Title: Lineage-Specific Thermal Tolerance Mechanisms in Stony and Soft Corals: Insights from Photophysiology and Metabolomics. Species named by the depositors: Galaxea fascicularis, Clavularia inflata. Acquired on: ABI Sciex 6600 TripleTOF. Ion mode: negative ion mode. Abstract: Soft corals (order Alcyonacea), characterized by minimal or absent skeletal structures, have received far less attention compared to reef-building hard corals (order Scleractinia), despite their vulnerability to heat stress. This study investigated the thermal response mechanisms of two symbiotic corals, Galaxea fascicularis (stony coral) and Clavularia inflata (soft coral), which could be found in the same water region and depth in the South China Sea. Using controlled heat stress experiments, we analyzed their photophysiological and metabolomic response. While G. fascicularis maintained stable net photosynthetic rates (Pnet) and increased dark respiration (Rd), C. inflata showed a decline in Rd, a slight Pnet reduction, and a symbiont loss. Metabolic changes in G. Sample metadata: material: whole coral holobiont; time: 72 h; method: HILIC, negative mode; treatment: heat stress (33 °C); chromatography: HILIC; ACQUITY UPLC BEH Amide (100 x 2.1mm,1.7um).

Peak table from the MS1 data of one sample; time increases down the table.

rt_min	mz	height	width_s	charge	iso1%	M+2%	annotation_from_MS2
3.72	643.285	6.3e4	4	1	35	18
3.81	152.038	2.4e5	5	1	6	6
3.81	226.075	1.3e5	5	1	11	-
3.81	524.296	1.1e5	4	1	28	5
3.82	256.085	7.8e4	6	1	13	8
3.82	182.048	5.7e4	6	1	8	7	C5H12NO4S-
3.82	647.317	5.2e4	3	1	36	8	C31H52O12P-
3.84	643.286	4.8e4	3	1	36	16
3.85	628.365	8.7e4	4	1	35	8
3.87	599.317	1.0e5	3	1	30	-	C27H52O12P-
4.20	284.171	8.0e4	4	1	16	2
4.30	218.103	7.2e4	5	1	12	1
4.32	130.087	4.3e5	8	1	7	-
4.34	176.092	1.7e5	6	1	9	1
4.34	878.564	1.3e5	4	1	42	25
4.34	761.485	9.7e4	4	1	39	24
4.34	527.327	6.8e4	4	1	26	-
4.34	995.642	6.5e4	4	1	50	31
4.34	644.405	5.9e4	4	1	32	-
4.34	293.170	5.3e4	6	1	14	-
4.41	351.175	4.9e4	4	1	18	4
4.44	201.025	2.6e5	25	1	20	16
4.44	217.003	2.0e5	24	1	9	-
4.52	283.129	1.3e5	4	1	17	2
4.67	154.018	1.4e5	4	1	5	6	C3H8NO4S-
4.71	124.007	7.2e4	4	1	4	6	C2H7NO3S [M-H]-
4.73	367.104	1.1e5	7	1	17	-
4.83	210.088	6.4e4	3	1	12	-
4.85	253.093	1.8e6	5	1	9	2	C9H17O8-
4.85	313.113	4.1e5	6	1	12	3	C11H21O10-
4.85	289.069	2.0e5	6	1	12	39
4.85	316.088	1.3e5	6	1	11	3
4.85	507.190	8.5e4	5	1	22	5	C18H35O16-
4.86	515.177	2.6e5	6	1	22	5
4.86	441.140	1.3e5	7	-	-	-	C20H25O11-
4.86	514.180	6.4e4	6	-	-	-
4.89	532.162	9.9e4	5	1	25	6
4.94	667.136	7.7e4	4	1	26	12
5.06	675.365	1.1e5	4	1	33	8
5.07	613.356	4.8e4	2	1	31	6
5.12	253.092	7.4e4	7	1	11	-	C9H17O8-
5.13	468.108	5.2e4	4	1	20	3
5.21	295.117	8.1e4	8	1	18	3	C15H19O6-
5.23	491.135	5.4e4	4	1	20	4
5.30	489.170	1.9e5	2	-	-	-
5.30	597.211	6.0e4	4	1	28	-
5.31	244.082	1.5e6	3	1	11	2	C10H14NO6-
5.31	150.055	6.1e4	4	1	8	-
5.46	156.990	1.9e5	7	1	5	-
5.46	294.902	5.7e4	7	1	7	-
5.46	392.878	4.9e4	6	1	10	-
5.48	236.861	7.8e4	11	-	-	-
5.53	587.181	2.6e5	4	1	25	7
5.53	647.201	5.4e4	4	1	28	7
5.55	265.055	1.3e5	4	1	11	3
5.55	175.024	4.9e4	4	1	7	-
5.61	515.317	7.2e4	4	1	27	4
5.79	337.076	1.7e5	3	1	14	4	C12H17O11-
5.80	243.097	1.2e5	4	1	13	2
5.81	295.005	6.0e4	3	1	11	10	C8H11N2O6S2-
5.82	317.054	8.8e5	2	1	10	7	C9H17O10S-
5.88	188.938	4.8e4	4	-	-	-
5.90	204.969	5.6e4	5	-	-	-
5.90	270.941	5.6e4	4	1	5	-
5.91	286.972	8.7e4	6	1	5	-
5.91	434.946	7.1e4	6	1	12	-
5.91	352.943	6.6e4	4	1	8	-
5.92	368.974	1.2e5	12	1	8	-
5.92	516.948	8.0e4	6	1	12	-
5.92	622.911	4.8e4	5	1	14	-
5.93	246.980	2.4e5	13	1	6	-
5.93	704.914	5.8e4	6	1	15	-
5.94	598.950	1.4e5	11	1	14	4
5.94	638.942	7.1e4	11	-	-	-
5.94	99.006	4.9e4	14	-	-	-
5.95	328.982	2.9e5	12	1	8	3
5.95	532.979	2.0e5	11	1	12	3
5.95	181.008	9.3e4	12	-	-	-
5.95	786.917	7.4e4	10	1	23	-
5.95	720.946	6.4e4	10	-	-	-
5.95	639.951	6.1e4	9	-	-	-
5.96	774.939	5.0e4	9	-	-	-
5.97	614.981	2.6e5	10	-	-	-
5.97	868.920	9.7e4	9	1	20	-
5.97	802.948	8.5e4	9	-	-	-
5.99	696.985	2.6e5	9	1	33	-
5.99	493.990	6.3e4	10	1	30	-
6.00	410.985	6.3e5	10	1	12	3
6.00	263.011	2.7e5	10	1	6	-
6.00	778.987	2.2e5	8	1	46	9
6.00	860.990	1.4e5	7	1	56	13
6.00	1032.926	1.3e5	7	1	26	-
6.00	950.922	1.2e5	8	1	24	6
6.00	721.953	1.1e5	7	1	14	-
6.00	627.971	1.0e5	7	-	-	-
6.00	966.954	9.4e4	7	1	78	18
6.00	856.939	7.8e4	6	1	17	-
6.00	1196.931	5.8e4	6	1	26	-
6.00	979.943	5.4e4	5	1	17	-
6.00	1048.953	5.3e4	7	1	98	23
